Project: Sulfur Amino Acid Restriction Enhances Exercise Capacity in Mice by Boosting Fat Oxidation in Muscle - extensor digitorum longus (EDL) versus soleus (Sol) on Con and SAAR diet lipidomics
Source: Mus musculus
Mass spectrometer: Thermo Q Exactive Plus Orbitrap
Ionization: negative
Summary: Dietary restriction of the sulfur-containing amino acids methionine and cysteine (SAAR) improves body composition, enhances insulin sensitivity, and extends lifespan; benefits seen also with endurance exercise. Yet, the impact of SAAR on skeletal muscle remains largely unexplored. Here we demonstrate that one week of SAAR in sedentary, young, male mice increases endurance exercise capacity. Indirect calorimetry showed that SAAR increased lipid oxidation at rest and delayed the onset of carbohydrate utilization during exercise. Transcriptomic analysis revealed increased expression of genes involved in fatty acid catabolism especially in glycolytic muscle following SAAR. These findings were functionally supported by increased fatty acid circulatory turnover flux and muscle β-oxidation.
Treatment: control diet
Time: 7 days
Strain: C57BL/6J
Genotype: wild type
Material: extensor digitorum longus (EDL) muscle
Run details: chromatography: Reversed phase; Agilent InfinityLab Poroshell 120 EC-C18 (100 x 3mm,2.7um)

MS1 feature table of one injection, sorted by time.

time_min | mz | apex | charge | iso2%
6.11 | 331.156 | 2.4e5 | - | -
6.11 | 329.140 | 2.2e5 | - | -
6.11 | 303.161 | 1.5e5 | - | -
6.11 | 365.138 | 1.3e5 | - | -
6.11 | 345.192 | 1.2e5 | - | -
6.11 | 513.248 | 1.1e5 | - | -
6.13 | 201.150 | 3.1e5 | - | -
6.13 | 235.098 | 3.1e5 | - | -
6.13 | 387.203 | 2.3e5 | - | -
6.13 | 267.124 | 2.1e5 | - | -
6.13 | 419.266 | 1.3e5 | - | -
6.13 | 395.208 | 1.2e5 | - | -
6.13 | 461.276 | 1.1e5 | - | -
6.16 | 801.413 | 2.1e5 | - | -
6.16 | 265.144 | 1.3e5 | - | -
6.16 | 405.178 | 1.0e5 | - | -
6.23 | 345.228 | 2.7e5 | - | -
6.25 | 611.293 | 6.9e5 | - | -
6.25 | 255.160 | 6.8e5 | - | -
6.25 | 951.466 | 3.9e5 | - | -
6.25 | 685.330 | 2.8e5 | - | -
6.25 | 425.219 | 2.6e5 | - | -
6.25 | 785.418 | 2.2e5 | - | -
6.25 | 357.135 | 2.1e5 | - | -
6.25 | 671.350 | 1.4e5 | - | -
6.27 | 285.171 | 8.7e5 | - | -
6.27 | 537.256 | 8.1e5 | - | -
6.27 | 577.287 | 8.0e5 | 1 | -
6.27 | 453.190 | 7.3e5 | 1 | 29
6.27 | 839.368 | 6.4e5 | 1 | 41
6.27 | 653.340 | 6.3e5 | 1 | -
6.27 | 637.344 | 5.1e5 | 1 | -
6.27 | 473.986 | 5.0e5 | - | -
6.27 | 475.983 | 4.5e5 | - | -
6.27 | 492.015 | 4.3e5 | - | -
6.27 | 727.376 | 4.0e5 | - | -
6.27 | 647.269 | 3.9e5 | - | -
6.27 | 745.342 | 3.5e5 | - | -
6.27 | 411.179 | 3.3e5 | - | -
6.27 | 667.318 | 3.0e5 | - | -
6.27 | 689.318 | 2.4e5 | - | -
6.27 | 674.288 | 2.3e5 | - | -
6.27 | 331.192 | 2.3e5 | - | -
6.27 | 608.066 | 2.2e5 | - | -
6.27 | 714.321 | 2.0e5 | - | -
6.27 | 721.303 | 1.7e5 | - | -
6.30 | 573.233 | 6.9e5 | 1 | 33
6.30 | 613.265 | 5.7e5 | 1 | -
6.30 | 792.351 | 5.5e5 | 1 | -
6.30 | 651.324 | 5.4e5 | - | -
6.30 | 490.018 | 4.9e5 | - | -
6.30 | 737.322 | 4.7e5 | - | -
6.30 | 526.214 | 4.6e5 | - | -
6.30 | 783.403 | 4.3e5 | - | -
6.30 | 679.318 | 3.7e5 | - | -
6.30 | 600.251 | 3.5e5 | - | -
6.30 | 767.408 | 3.2e5 | - | -
6.30 | 221.082 | 3.1e5 | - | -
6.30 | 698.328 | 3.0e5 | - | -
6.30 | 816.160 | 2.9e5 | - | -
6.30 | 510.219 | 2.8e5 | - | -
6.30 | 538.252 | 2.4e5 | - | -
6.30 | 818.157 | 2.4e5 | - | -
6.30 | 781.386 | 2.3e5 | - | -
6.30 | 259.155 | 2.3e5 | - | -
6.30 | 799.397 | 1.9e5 | - | -
6.32 | 463.220 | 7.5e5 | - | -
6.32 | 709.366 | 7.3e5 | 1 | -
6.32 | 671.307 | 5.2e5 | 1 | -
6.32 | 785.381 | 4.9e5 | - | -
6.32 | 711.381 | 3.5e5 | - | -
6.32 | 643.311 | 3.4e5 | - | -
6.32 | 341.161 | 3.4e5 | - | -
6.32 | 642.299 | 3.3e5 | - | -
6.32 | 707.350 | 3.2e5 | - | -
6.32 | 586.273 | 3.0e5 | - | -
6.32 | 523.235 | 2.8e5 | - | -
6.32 | 643.274 | 2.6e5 | - | -
6.32 | 727.336 | 2.6e5 | - | -
6.32 | 859.417 | 2.5e5 | - | -
6.32 | 273.171 | 2.0e5 | - | -
6.34 | 579.303 | 9.5e5 | 1 | -
6.34 | 635.329 | 8.6e5 | 1 | -
6.34 | 861.434 | 8.2e5 | 1 | -
6.34 | 503.250 | 7.2e5 | - | -
6.34 | 499.196 | 6.8e5 | - | -
6.34 | 744.120 | 5.7e5 | - | -
6.34 | 663.285 | 5.5e5 | - | -
6.34 | 593.282 | 5.1e5 | - | -
6.34 | 605.281 | 4.2e5 | - | -
6.34 | 823.371 | 4.0e5 | - | -
6.34 | 561.255 | 3.1e5 | - | -
6.34 | 935.470 | 3.1e5 | - | -
6.34 | 501.193 | 2.7e5 | - | -
6.34 | 825.374 | 2.6e5 | - | -
6.34 | 543.281 | 2.6e5 | - | -
6.34 | 841.444 | 2.6e5 | - | -
6.34 | 752.338 | 2.4e5 | - | -
6.34 | 771.360 | 2.3e5 | - | -
6.34 | 669.292 | 2.2e5 | - | -
6.34 | 670.294 | 2.2e5 | - | -
6.34 | 772.364 | 2.1e5 | - | -
6.36 | 563.307 | 5.8e5 | 1 | -
6.36 | 399.239 | 5.3e5 | - | -
6.36 | 557.238 | 5.2e5 | - | -
6.36 | 483.201 | 5.1e5 | - | -
6.36 | 742.123 | 4.9e5 | - | -
6.36 | 693.371 | 4.5e5 | 1 | -
6.36 | 663.324 | 4.1e5 | - | -
6.36 | 795.438 | 4.0e5 | - | -
6.36 | 415.234 | 3.7e5 | - | -
6.36 | 677.376 | 3.3e5 | - | -
6.36 | 631.275 | 3.3e5 | - | -
6.36 | 553.248 | 3.3e5 | - | -
6.36 | 653.299 | 3.1e5 | - | -
6.36 | 593.318 | 3.1e5 | - | -
6.36 | 767.370 | 2.9e5 | - | -
6.36 | 579.267 | 2.8e5 | - | -
6.36 | 459.225 | 2.7e5 | - | -
6.36 | 645.311 | 2.5e5 | - | -
6.36 | 695.385 | 2.4e5 | - | -
6.36 | 596.300 | 2.4e5 | - | -
6.36 | 329.161 | 2.3e5 | - | -
6.36 | 801.372 | 1.8e5 | - | -
6.39 | 563.272 | 9.8e5 | 1 | -
6.39 | 721.402 | 9.7e5 | 1 | -
6.39 | 637.308 | 9.5e5 | 1 | -
6.39 | 561.292 | 8.6e5 | 1 | -
6.39 | 487.256 | 8.2e5 | - | -
6.39 | 711.344 | 7.0e5 | 1 | -
6.39 | 539.227 | 6.4e5 | - | -
6.39 | 519.245 | 5.4e5 | - | -
6.39 | 619.334 | 5.2e5 | - | -
6.39 | 597.270 | 5.0e5 | - | -
6.39 | 357.229 | 4.6e5 | - | -
6.39 | 541.243 | 4.4e5 | - | -
6.39 | 776.355 | 4.4e5 | - | -
6.39 | 619.296 | 4.3e5 | - | -
6.39 | 489.271 | 4.1e5 | - | -
6.39 | 609.313 | 4.1e5 | - | -
6.39 | 677.340 | 3.9e5 | - | -
6.39 | 559.276 | 3.7e5 | - | -
6.39 | 443.229 | 3.5e5 | - | -
6.39 | 413.219 | 3.5e5 | - | -
6.39 | 385.224 | 3.4e5 | - | -
6.39 | 383.208 | 3.2e5 | - | -
6.39 | 575.271 | 3.1e5 | - | -
6.39 | 371.208 | 3.1e5 | - | -
6.39 | 429.214 | 2.9e5 | - | -
6.39 | 621.238 | 2.8e5 | - | -
6.39 | 569.239 | 2.8e5 | - | -
6.39 | 599.287 | 2.7e5 | - | -
6.39 | 491.287 | 2.6e5 | - | -
6.39 | 635.291 | 2.5e5 | - | -
6.39 | 608.337 | 2.4e5 | - | -
6.39 | 531.243 | 2.4e5 | - | -
6.39 | 786.384 | 2.1e5 | - | -
6.39 | 595.256 | 2.1e5 | - | -
6.39 | 343.177 | 2.0e5 | - | -
6.39 | 463.256 | 1.9e5 | - | -
6.41 | 215.165 | 9.7e5 | - | -
6.41 | 461.240 | 8.5e5 | 1 | -
6.41 | 668.086 | 7.4e5 | - | -
6.41 | 670.083 | 6.6e5 | - | -
6.41 | 427.234 | 5.7e5 | - | -
6.41 | 693.334 | 4.0e5 | - | -
6.41 | 585.311 | 4.0e5 | - | -
6.41 | 658.293 | 3.7e5 | - | -
6.41 | 337.239 | 3.5e5 | - | -
6.41 | 603.338 | 3.2e5 | - | -
6.41 | 547.311 | 3.0e5 | - | -
6.41 | 401.219 | 2.8e5 | - | -
6.41 | 716.336 | 2.6e5 | - | -
6.41 | 271.155 | 2.6e5 | - | -
6.41 | 640.285 | 2.5e5 | - | -
6.41 | 723.345 | 2.5e5 | - | -
6.41 | 709.328 | 2.5e5 | - | -
6.41 | 403.234 | 2.4e5 | - | -
6.41 | 287.150 | 2.4e5 | - | -
6.41 | 839.429 | 2.3e5 | - | -
6.41 | 469.245 | 2.3e5 | - | -
6.41 | 577.323 | 2.1e5 | - | -
6.41 | 682.373 | 2.1e5 | - | -
6.43 | 628.283 | 1.0e6 | 1 | -
6.43 | 771.402 | 9.4e5 | 1 | -
6.43 | 702.319 | 8.0e5 | 1 | -
6.43 | 517.266 | 6.4e5 | - | -
6.43 | 425.159 | 5.7e5 | - | -
6.43 | 459.261 | 5.5e5 | - | -
6.43 | 286.145 | 5.3e5 | - | -
6.43 | 845.438 | 4.9e5 | - | -
6.43 | 545.259 | 4.3e5 | - | -
6.43 | 457.245 | 4.1e5 | - | -
6.43 | 545.296 | 3.9e5 | - | -
6.43 | 551.307 | 3.9e5 | - | -
6.43 | 691.356 | 3.2e5 | - | -
6.43 | 529.242 | 3.0e5 | - | -
6.43 | 621.350 | 2.7e5 | - | -
6.43 | 566.246 | 2.5e5 | - | -
6.43 | 534.300 | 2.2e5 | - | -
6.43 | 721.327 | 2.1e5 | - | -
6.43 | 527.286 | 2.0e5 | - | -
6.46 | 531.281 | 8.7e5 | 1 | -
6.46 | 489.235 | 7.3e5 | - | -
6.46 | 697.328 | 5.6e5 | - | -
6.46 | 283.155 | 4.8e5 | - | -
6.46 | 597.312 | 4.3e5 | - | -
6.46 | 589.286 | 3.8e5 | - | -
6.46 | 506.013 | 3.7e5 | - | -
6.46 | 739.375 | 3.6e5 | 1 | -
6.46 | 633.313 | 3.4e5 | - | -
6.46 | 547.253 | 3.3e5 | - | -
6.46 | 508.009 | 3.2e5 | - | -
6.46 | 433.246 | 3.1e5 | - | -
6.46 | 427.175 | 2.9e5 | - | -
6.46 | 649.308 | 2.8e5 | - | -
6.46 | 760.360 | 2.5e5 | - | -
6.46 | 461.277 | 2.4e5 | - | -
6.46 | 626.305 | 2.3e5 | - | -
6.46 | 557.297 | 2.1e5 | - | -
6.46 | 717.346 | 2.1e5 | - | -
6.46 | 371.172 | 1.8e5 | - | -
6.48 | 227.129 | 6.9e5 | - | -
6.48 | 523.276 | 6.6e5 | - | -
6.48 | 323.150 | 5.9e5 | - | -
6.48 | 507.281 | 4.2e5 | - | -
6.48 | 257.140 | 4.0e5 | - | -
6.48 | 529.264 | 3.6e5 | - | -
6.48 | 479.251 | 3.6e5 | - | -
6.48 | 265.108 | 3.6e5 | - | -
6.48 | 503.287 | 3.4e5 | - | -
6.48 | 523.232 | 3.3e5 | - | -
6.48 | 287.187 | 3.2e5 | - | -
6.48 | 581.316 | 3.1e5 | - | -
6.48 | 429.250 | 2.8e5 | - | -
6.48 | 221.118 | 2.7e5 | - | -
6.48 | 809.380 | 2.3e5 | - | -
6.48 | 409.164 | 2.1e5 | - | -
6.48 | 594.279 | 2.1e5 | - | -
6.48 | 305.140 | 1.9e5 | - | -
6.50 | 437.240 | 9.1e5 | 1 | -
6.50 | 659.308 | 7.5e5 | 1 | 56
6.50 | 733.343 | 5.8e5 | - | -
6.50 | 339.218 | 5.3e5 | - | -
6.50 | 383.172 | 5.1e5 | - | -
6.50 | 445.245 | 4.3e5 | - | -
6.50 | 477.271 | 4.3e5 | - | -
6.50 | 237.113 | 3.7e5 | - | -
6.50 | 647.365 | 3.4e5 | - | -
6.50 | 325.145 | 3.2e5 | - | -
6.50 | 327.182 | 3.0e5 | - | -
6.50 | 807.374 | 2.8e5 | - | -
6.50 | 594.050 | 2.8e5 | - | -
6.50 | 399.203 | 2.7e5 | - | -
6.50 | 249.113 | 2.6e5 | - | -
6.50 | 417.250 | 2.4e5 | - | -
6.50 | 501.234 | 2.1e5 | - | -
6.50 | 604.263 | 2.1e5 | - | -
6.50 | 487.292 | 2.0e5 | - | -
6.50 | 518.270 | 1.9e5 | - | -
6.53 | 496.204 | 1.0e6 | - | -
6.53 | 554.246 | 9.2e5 | 1 | -
6.53 | 313.202 | 8.7e5 | - | -
6.53 | 473.240 | 8.4e5 | - | -
6.53 | 583.254 | 8.1e5 | 1 | -
6.53 | 355.213 | 5.9e5 | - | -
6.53 | 351.182 | 4.9e5 | - | -
6.53 | 473.217 | 4.7e5 | - | -
6.53 | 419.230 | 4.1e5 | - | -
6.53 | 610.273 | 4.1e5 | - | -
6.53 | 501.271 | 3.9e5 | - | -
6.53 | 267.124 | 3.7e5 | - | -
6.53 | 359.208 | 3.5e5 | - | -
6.53 | 479.214 | 3.5e5 | - | -
6.53 | 991.496 | 3.5e5 | - | -
6.53 | 485.217 | 2.9e5 | - | -
6.53 | 559.253 | 2.8e5 | - | -
6.53 | 953.437 | 2.3e5 | - | -
6.53 | 639.283 | 2.1e5 | - | -
6.55 | 917.460 | 7.8e5 | 1 | -
6.55 | 371.244 | 4.7e5 | - | -
6.55 | 686.326 | 4.5e5 | - | -
6.55 | 687.361 | 4.4e5 | - | -
6.55 | 755.407 | 4.3e5 | - | -
6.55 | 443.266 | 3.4e5 | - | -
6.55 | 735.343 | 3.3e5 | - | -
6.55 | 525.212 | 2.9e5 | - | -
6.55 | 793.386 | 2.8e5 | - | -
6.55 | 475.218 | 2.5e5 | - | -
6.55 | 387.239 | 2.5e5 | - | -
6.55 | 270.179 | 2.4e5 | - | -
6.55 | 499.255 | 2.4e5 | - | -
6.55 | 596.047 | 2.1e5 | - | -
6.55 | 675.361 | 2.0e5 | - | -
6.57 | 585.270 | 7.6e5 | - | -
6.57 | 275.166 | 7.4e5 | - | -
6.57 | 449.240 | 4.4e5 | - | -
6.57 | 879.398 | 4.1e5 | - | -
6.57 | 603.301 | 3.5e5 | - | -
6.57 | 409.224 | 3.4e5 | - | -
6.57 | 381.193 | 3.0e5 | - | -
6.57 | 569.316 | 3.0e5 | - | -
6.57 | 975.502 | 2.9e5 | - | -
6.57 | 765.392 | 2.9e5 | - | -
6.57 | 573.291 | 2.7e5 | - | -
6.57 | 387.204 | 2.7e5 | - | -
6.57 | 829.441 | 2.3e5 | - | -
6.57 | 483.260 | 2.1e5 | - | -
6.57 | 881.400 | 1.9e5 | - | -
6.57 | 475.292 | 1.9e5 | - | -
6.60 | 605.318 | 9.0e5 | 1 | -
6.60 | 607.334 | 7.7e5 | - | -
6.60 | 411.239 | 5.8e5 | - | -
6.60 | 295.192 | 5.7e5 | - | -
6.60 | 681.370 | 5.7e5 | 1 | -
6.60 | 901.466 | 5.3e5 | 1 | -
6.60 | 265.181 | 5.2e5 | - | -
6.60 | 747.321 | 5.2e5 | - | -
6.60 | 511.232 | 4.9e5 | 1 | -
6.60 | 612.289 | 4.8e5 | - | -
6.60 | 421.245 | 4.3e5 | - | -
6.60 | 219.103 | 3.6e5 | - | -
6.60 | 670.330 | 1.8e5 | - | -
6.62 | 755.371 | 8.0e5 | 1 | 21
6.62 | 805.363 | 7.2e5 | 1 | 41
6.62 | 495.281 | 4.8e5 | - | -
6.62 | 357.192 | 3.9e5 | - | -
6.62 | 313.166 | 3.7e5 | - | -
6.62 | 265.148 | 3.6e5 | - | -
6.62 | 587.265 | 2.9e5 | - | -
6.62 | 379.177 | 2.8e5 | - | -
6.62 | 297.153 | 2.8e5 | - | -
6.62 | 832.382 | 2.7e5 | - | -
6.62 | 723.381 | 2.6e5 | - | -
6.62 | 293.140 | 2.5e5 | - | -
6.62 | 665.375 | 2.5e5 | - | -
6.62 | 445.209 | 2.1e5 | - | -
6.64 | 827.429 | 9.1e5 | 1 | -
6.64 | 533.297 | 7.9e5 | 1 | -
6.64 | 341.197 | 5.0e5 | - | -
6.64 | 311.169 | 4.8e5 | - | -
6.64 | 473.276 | 3.5e5 | - | -
6.64 | 661.345 | 3.2e5 | - | -
6.64 | 325.185 | 3.2e5 | - | -
6.64 | 705.371 | 2.5e5 | - | -
6.64 | 825.413 | 2.5e5 | - | -
6.64 | 421.226 | 2.3e5 | - | -
6.64 | 899.449 | 2.1e5 | - | -
6.64 | 531.258 | 2.0e5 | - | -
6.64 | 816.388 | 1.9e5 | - | -
6.64 | 865.406 | 1.8e5 | - | -
6.64 | 777.392 | 1.7e5 | - | -
6.64 | 615.339 | 1.5e5 | - | -
6.67 | 673.285 | 8.4e5 | 1 | 25
6.67 | 575.308 | 5.4e5 | - | -
6.67 | 641.297 | 5.3e5 | - | -
6.67 | 589.323 | 5.1e5 | 1 | -
6.67 | 789.368 | 4.8e5 | 1 | -
6.67 | 301.166 | 4.5e5 | - | -
6.67 | 649.345 | 4.2e5 | - | -
6.67 | 471.260 | 3.9e5 | - | -
6.67 | 751.376 | 3.3e5 | - | -
6.67 | 441.250 | 3.2e5 | - | -
6.67 | 700.305 | 2.9e5 | - | -
6.67 | 631.334 | 2.5e5 | - | -
6.67 | 538.251 | 2.5e5 | - | -
6.67 | 753.355 | 2.5e5 | - | -
6.67 | 601.322 | 2.5e5 | - | -
6.67 | 885.471 | 2.4e5 | - | -
6.67 | 401.255 | 2.3e5 | - | -
6.67 | 405.182 | 2.3e5 | - | -
6.67 | 513.230 | 2.0e5 | - | -
6.67 | 536.235 | 1.9e5 | - | -
6.67 | 726.358 | 1.9e5 | - | -
6.67 | 703.356 | 1.6e5 | - | -
6.69 | 325.166 | 8.6e5 | - | -
6.69 | 519.282 | 6.4e5 | - | -
6.69 | 663.360 | 5.2e5 | 1 | -
6.69 | 315.182 | 4.8e5 | - | -
6.69 | 435.224 | 4.5e5 | - | -
6.69 | 413.255 | 4.2e5 | - | -
6.69 | 758.347 | 4.0e5 | - | -
6.69 | 270.208 | 3.8e5 | - | -
6.69 | 515.286 | 3.7e5 | - | -
6.69 | 863.403 | 3.5e5 | - | -
6.69 | 509.216 | 3.4e5 | - | -
6.69 | 668.315 | 3.4e5 | - | -
6.69 | 455.266 | 3.3e5 | - | -
6.69 | 699.337 | 3.0e5 | - | -
6.69 | 742.351 | 2.7e5 | - | -
6.69 | 425.255 | 2.6e5 | - | -
6.69 | 811.396 | 2.5e5 | - | -
6.69 | 633.350 | 2.5e5 | - | -
6.69 | 867.461 | 1.9e5 | - | -
6.69 | 596.294 | 1.9e5 | - | -
6.69 | 645.349 | 1.9e5 | - | -
6.69 | 327.161 | 1.9e5 | - | -
6.69 | 439.234 | 1.8e5 | - | -
6.69 | 739.411 | 1.7e5 | - | -
6.69 | 847.408 | 1.7e5 | - | -
